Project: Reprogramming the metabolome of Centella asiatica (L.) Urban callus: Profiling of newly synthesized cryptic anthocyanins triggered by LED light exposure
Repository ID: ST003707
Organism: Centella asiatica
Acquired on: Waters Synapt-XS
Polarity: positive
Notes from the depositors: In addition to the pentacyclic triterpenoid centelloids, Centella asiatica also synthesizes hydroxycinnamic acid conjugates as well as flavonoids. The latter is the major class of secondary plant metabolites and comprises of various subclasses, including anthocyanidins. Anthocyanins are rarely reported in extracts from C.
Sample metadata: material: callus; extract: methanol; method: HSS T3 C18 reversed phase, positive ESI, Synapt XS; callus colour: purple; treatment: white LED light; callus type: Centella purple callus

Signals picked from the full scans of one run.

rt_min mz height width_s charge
8.95 445.204 3.3e2 2 1
8.95 279.185 2.2e2 3 -
8.95 596.379 2.1e2 3 -
8.96 427.200 3.5e2 3 -
8.96 422.242 2.6e2 2 -
8.96 211.116 3.4e2 2 -
8.97 286.183 6.5e2 3 -
8.97 475.192 2.7e2 2 -
8.97 200.007 2.7e2 16 -
8.97 231.071 3.7e2 3 -
8.97 280.122 3.0e2 3 -
8.97 359.197 2.7e2 2 -
8.97 650.215 2.4e2 4 -
8.98 418.211 3.1e2 3 -
8.98 395.229 5.2e2 2 1
8.99 326.200 6.0e2 2 -
8.99 187.144 4.2e2 2 -
8.99 437.148 3.6e2 2 -
8.99 170.112 2.3e2 3 -
9.00 459.222 3.4e2 3 -
9.00 489.275 2.5e2 3 -
9.00 354.322 2.3e2 3 -
9.00 408.275 2.2e2 2 -
9.00 470.159 4.4e2 2 1
9.00 328.249 2.5e2 2 -
9.01 437.241 2.0e2 3 -
9.01 461.216 2.2e2 2 -
9.01 445.208 3.7e2 2 1
9.01 354.207 3.3e2 1 -
9.01 461.201 3.2e2 1 -
9.01 475.219 2.9e2 3 -
9.01 485.140 2.7e2 2 -
9.02 445.215 3.0e2 2 -
9.02 488.218 2.5e2 1 -
9.02 475.210 2.1e2 4 -
9.02 440.236 2.9e2 3 -
9.03 289.182 5.9e2 2 1
9.03 453.239 2.9e2 1 -
9.03 475.227 2.8e2 2 -
9.04 351.122 3.3e2 2 -
